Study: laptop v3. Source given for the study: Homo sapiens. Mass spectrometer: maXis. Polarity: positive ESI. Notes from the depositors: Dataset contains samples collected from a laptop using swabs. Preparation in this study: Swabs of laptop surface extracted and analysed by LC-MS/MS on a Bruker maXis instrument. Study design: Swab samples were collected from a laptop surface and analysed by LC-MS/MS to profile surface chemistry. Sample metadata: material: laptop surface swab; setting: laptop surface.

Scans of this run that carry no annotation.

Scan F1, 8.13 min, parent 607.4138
607.411 100
331.204 23
495.286 23
605.431 17
389.250 17
329.191 15
139.073 14
371.235 13
503.315 13
445.281 13
604.405 13
213.105 13
447.281 12
601.419 12
155.065 12
505.325 12
604.911 11
543.387 11
273.171 11
211.128 11
327.257 10
563.374 10

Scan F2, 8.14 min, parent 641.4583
611.420 100
611.923 43
641.451 41
612.419 15
317.171 10
639.470 9
639.434 8
638.420 7
361.194 6
610.418 5
573.395 5
639.398 5
553.877 5

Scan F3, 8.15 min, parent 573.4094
317.171 100
318.174 20
573.409 19
571.449 10
319.183 7
571.402 5
544.877 5

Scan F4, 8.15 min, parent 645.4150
611.420 100
611.923 68
612.424 30
643.463 13
612.926 10
610.408 5

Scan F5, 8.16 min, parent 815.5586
815.557 100
813.998 79
813.500 51
365.138 31
366.135 18
573.402 15
611.431 15
226.949 13
779.494 12
600.086 10
472.341 9
471.343 9
158.962 9
175.113 8
813.654 8
618.349 8
317.153 8
266.158 8
761.743 8
389.302 7
602.861 7
290.262 7
413.276 7
441.289 7
479.314 7
498.811 7
647.072 7
243.949 7
457.819 7
473.290 7
191.102 7
421.274 7
430.478 7
651.429 7
729.544 7
770.119 7

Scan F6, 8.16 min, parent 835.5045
835.507 100
833.593 33
226.947 19
832.589 17
430.909 14
831.571 14
362.928 13
461.281 11
498.885 11
833.057 10
567.368 10
805.660 9
528.375 8
832.068 8
832.708 8
293.155 7
535.394 7
712.370 7
801.033 7
801.548 7
770.781 7
325.031 7
832.024 7
644.677 6
763.517 6
802.055 6
832.883 6
227.098 6
618.413 6
763.440 6
833.847 6
203.126 6
333.188 6
374.306 6
489.375 6
579.879 6

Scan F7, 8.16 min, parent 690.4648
690.470 100
687.497 50
688.491 27
611.920 18
611.419 18
621.483 13
227.131 11
269.104 10
686.449 10
547.423 10
686.513 10
251.088 9
573.411 9
431.274 9
684.805 9
433.214 8
89.924 8
687.598 8
659.943 8
665.682 8
680.731 8
251.113 7
483.397 7
142.932 7
537.339 7
622.474 7
667.790 7
669.451 7
319.205 7
373.180 7
642.659 7
186.890 7
532.451 7
668.774 7
688.101 7
688.808 7

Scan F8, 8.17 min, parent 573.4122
317.173 100
318.171 25
573.415 18
571.450 14
319.182 7
291.187 6
291.158 5
315.153 5

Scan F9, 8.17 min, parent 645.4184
611.422 100
611.925 58
612.426 35
643.469 16
612.928 7
613.424 6
642.464 5

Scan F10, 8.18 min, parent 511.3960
511.396 100
471.381 19
186.130 15
321.140 15
274.865 14
441.284 14
509.418 13
469.358 13
135.079 13
408.710 13
492.937 12
481.429 12
226.018 11
367.220 11
240.201 11
402.990 11
509.322 11
466.296 10
369.969 10
443.289 10
494.319 10
497.344 10
305.013 10
453.415 10
139.121 9
231.103 9
253.151 9
508.321 9
397.270 9
437.314 9
304.968 8
320.887 8
509.371 8
409.233 8
437.426 8
318.799 8

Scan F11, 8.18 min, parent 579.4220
579.429 100
576.422 79
320.190 75
577.403 52
576.429 51
577.273 50
545.363 46
265.138 44
332.187 44
47.928 43
119.084 43
223.128 43
267.162 43
321.201 43
441.300 43
575.893 43
521.456 42
131.090 41
343.223 41
544.351 41
319.254 40
514.338 40
70.893 39
260.247 39
297.290 39
447.279 38
576.896 38
577.503 38
184.893 37
222.226 37
442.310 37
293.119 36
327.219 36
337.208 36
369.334 36
531.374 36

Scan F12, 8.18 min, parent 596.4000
596.399 100
317.173 43
573.395 13
173.152 11
315.148 9
593.458 8
318.168 7
594.378 7
341.166 6
115.110 6
594.440 5
573.897 5
195.096 5
319.179 4
445.319 4
407.272 4
593.423 4
158.964 3
576.380 3
543.401 3
505.340 3
371.238 3
193.245 3
151.110 3
214.152 3
316.744 3
293.286 3

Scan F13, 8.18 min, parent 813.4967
813.500 100
810.577 28
811.552 15
811.059 14
809.567 13
365.151 13
811.015 13
811.605 12
810.634 11
501.289 11
226.953 10
575.422 10
574.415 9
811.721 9
810.795 8
649.467 8
772.097 7
573.418 7
561.346 7
195.227 7
200.139 6
781.030 6
792.162 6
165.912 6
563.275 6
810.451 6
252.178 6
314.254 6
487.297 6
158.971 6
290.890 6
366.135 6
503.286 6
810.534 6

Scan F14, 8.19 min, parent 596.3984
596.398 100
317.169 38
573.889 6
573.391 6
226.954 5
173.152 5
574.399 5
318.171 4
593.435 4
214.155 4
343.228 4
574.893 4
311.213 4
343.193 4
341.167 4
594.887 3
539.341 3
580.515 3
387.268 3
544.872 3
593.420 3
594.450 3
489.308 2
594.405 2
587.786 2
185.135 2
244.148 2
510.357 2
561.311 2
561.443 2
209.112 2

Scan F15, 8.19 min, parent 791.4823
791.483 100
789.563 18
788.552 17
787.538 10
365.128 7
362.927 6
765.517 5
788.493 5
101.057 5
185.141 5
635.404 5
776.494 5
146.913 5
788.100 5
535.381 5
180.137 5
610.334 5
611.922 5
584.969 4
726.556 4
307.171 4
354.055 4
657.324 4
669.591 4
755.484 4
789.084 4
549.376 4
585.590 4
611.420 4
786.518 4
789.695 4
789.860 4
296.988 4
401.935 4

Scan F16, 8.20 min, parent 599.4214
596.397 100
317.172 74
596.898 66
597.405 48
318.178 28
597.906 16
343.230 13
573.401 11
173.151 10
226.944 10
211.128 9
501.345 9
544.374 8
596.701 8
343.176 8
167.112 7
154.094 7
319.143 7
446.316 7
448.313 7
553.092 7
596.495 7
107.083 7
269.167 7
544.880 7
573.928 7
574.911 7
131.158 6
191.103 6
481.366 6
516.394 6

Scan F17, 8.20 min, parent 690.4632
690.470 100
688.465 28
687.479 21
651.936 12
611.393 11
158.962 10
686.488 8
622.478 8
407.234 8
361.223 7
650.703 7
659.380 7
373.314 6
403.200 6
178.904 6
393.220 6
403.229 6
652.432 6
686.819 6
180.076 6
223.097 6
687.587 6
251.121 6
409.261 6
686.940 6
603.411 6
654.429 6
437.246 5
624.360 5
265.970 5
405.214 5
643.444 5
645.949 5

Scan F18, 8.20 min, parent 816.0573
816.058 100
813.512 46
814.547 36
814.000 28
812.574 16
813.571 16
778.543 9
226.950 8
795.481 8
647.469 8
779.557 8
365.161 7
150.087 7
669.544 6
267.978 6
278.190 6
549.385 6
202.115 6
332.157 6
769.820 6
547.397 6
666.908 5
678.356 5
429.245 5
514.309 5
589.446 5
654.437 5
501.351 5
599.379 5
790.201 5
273.182 5
616.438 5
800.525 5

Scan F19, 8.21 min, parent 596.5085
596.508 100
317.230 29
573.501 9
318.230 7
573.998 6
594.504 5
173.186 5
560.491 4
593.547 4
571.464 3
574.512 3
226.993 3
512.422 3
487.729 2
546.513 2
575.826 2
341.226 2
441.429 2
544.492 2
123.069 2
133.103 2
301.267 2
277.232 2
423.350 2
137.164 2
458.381 2
573.571 2
574.450 2

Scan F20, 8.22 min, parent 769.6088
769.616 100
226.992 23
498.992 21
767.683 20
337.170 17
766.998 16
766.632 15
362.994 15
430.992 14
217.152 12
443.395 11
158.998 11
766.732 11
767.135 10
727.662 9
767.800 9
753.110 9
751.292 8
294.994 8
766.942 8
227.231 8
243.222 8
499.090 8
578.435 8
754.786 8
766.191 8
766.301 8
191.101 8
611.445 8
665.892 8
765.642 8
197.209 8
131.059 8
426.002 8
745.206 8
190.092 7

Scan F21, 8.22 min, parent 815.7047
815.712 100
813.685 10
813.729 10
814.151 10
779.654 6
812.730 6
363.000 6
811.707 6
778.651 5
780.160 5
226.986 5
811.658 5
813.827 5
395.386 5
779.182 5
365.196 5
573.509 4
561.533 4
617.509 4
794.322 4
276.232 4
356.937 4
769.086 4
158.987 4
217.213 4
789.191 4
245.111 4
257.203 4
366.114 4
528.916 4
661.031 4
745.663 4
786.791 4
235.201 4

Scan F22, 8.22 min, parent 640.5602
640.562 100
611.534 13
575.514 8
637.564 7
573.521 7
610.533 6
612.032 6
638.531 6
385.291 5
638.623 4
639.031 4
516.056 4
345.263 4
601.650 4
611.253 4
620.179 4
207.139 4
359.244 4
451.408 4
501.439 4
343.359 4
200.989 4
473.425 4
207.033 4
620.859 4
632.003 4
229.195 3

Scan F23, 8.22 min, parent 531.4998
275.210 100
531.492 43
528.524 39
277.208 24
529.499 19
105.086 19
160.115 18
438.367 15
276.133 15
133.144 14
314.011 14
461.353 14
529.611 14
110.123 14
157.157 13
185.121 12
274.994 12
527.554 12
90.988 12
223.894 11
241.284 11
298.216 11
262.203 10
290.848 10
464.442 10
160.992 10
159.157 10
261.188 9
368.416 9
130.014 9
203.237 9
367.413 9
411.354 9
458.392 9
463.423 8

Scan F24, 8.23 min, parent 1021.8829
1021.886 100
1019.908 31
317.227 27
1017.851 16
266.014 14
226.991 14
1019.849 12
957.285 11
524.967 11
821.681 11
371.307 11
707.086 11
130.005 10
159.991 10
366.989 10
592.948 10
179.144 9
590.410 9
199.107 9
351.275 9
505.445 9
1018.918 9
362.201 9
365.210 9
927.615 9
445.306 9
477.367 9
727.584 9
1019.341 9
307.247 9
318.236 9
447.348 9
653.566 9
678.576 9
689.618 9
171.173 8

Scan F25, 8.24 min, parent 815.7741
815.773 100
813.743 4
814.141 2
748.105 2
517.457 2
778.677 2
645.597 2
365.209 2
779.189 2
785.620 2
813.684 2
405.299 1
485.371 1
233.121 1
317.230 1
379.304 1
812.721 1
748.701 1
758.194 1
361.251 1
559.475 1
814.211 1
761.647 1
471.453 1
320.941 1
797.593 1
575.540 1
665.886 1
742.657 1
149.114 1
790.359 1
345.324 1
780.662 1
812.737 1

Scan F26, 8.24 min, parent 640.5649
640.565 100
637.560 4
611.540 2
638.555 2
385.301 2
639.056 2
637.014 2
365.214 2
638.725 2
559.433 1
226.992 1
479.414 1
618.927 1
619.209 1
637.668 1
530.403 1
125.154 1
301.265 1
549.100 1
571.532 1
638.854 1
362.287 1
361.260 1
485.482 1
638.788 1
225.113 1
225.138 1
253.189 1
499.440 1

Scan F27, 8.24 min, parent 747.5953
747.599 100
745.659 32
744.665 21
679.669 17
743.671 14
158.998 11
744.998 9
745.132 9
226.998 8
714.655 8
95.949 7
200.988 7
710.565 7
245.163 7
609.018 6
614.542 6
648.193 6
704.598 6
492.046 6
86.966 6
709.509 6
719.552 6
161.132 6
703.896 6
361.262 6
727.002 6
744.853 6
338.302 6
615.010 6
625.157 5
412.422 5
341.382 5
381.309 5
744.953 5
489.363 5

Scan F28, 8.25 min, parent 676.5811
676.583 100
640.569 35
673.596 33
673.634 25
641.063 22
674.601 17
641.570 15
266.015 9
673.695 8
198.010 7
673.895 7
642.060 6
226.993 6
590.510 6
319.249 6
674.240 6
564.458 6
641.708 6
674.876 6
663.343 5
377.269 5
532.948 5
641.960 5
635.617 5
91.078 5
199.187 5
307.263 5
634.199 5
130.104 4
414.310 4
433.007 4
410.349 4
653.901 4
675.060 4
190.077 4
474.229 4

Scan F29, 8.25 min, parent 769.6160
769.626 100
226.993 77
767.689 38
266.009 28
498.994 24
767.873 24
430.989 20
735.643 19
765.670 19
228.859 19
362.993 17
158.991 16
257.741 16
725.967 16
757.154 16
745.613 16
767.727 16
329.292 15
722.616 15
297.048 15
398.075 15
700.618 15
701.083 15
736.141 15
201.013 14
675.595 14
363.037 14
767.146 14
233.127 14
750.111 14
96.869 14
648.517 14

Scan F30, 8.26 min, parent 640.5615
640.562 100
611.536 1
209.120 1
211.131 1
638.060 1
637.566 1
639.036 1
357.269 1
638.545 1
612.038 1
638.875 1
573.497 1
386.316 1
401.302 1
385.316 1
633.588 1
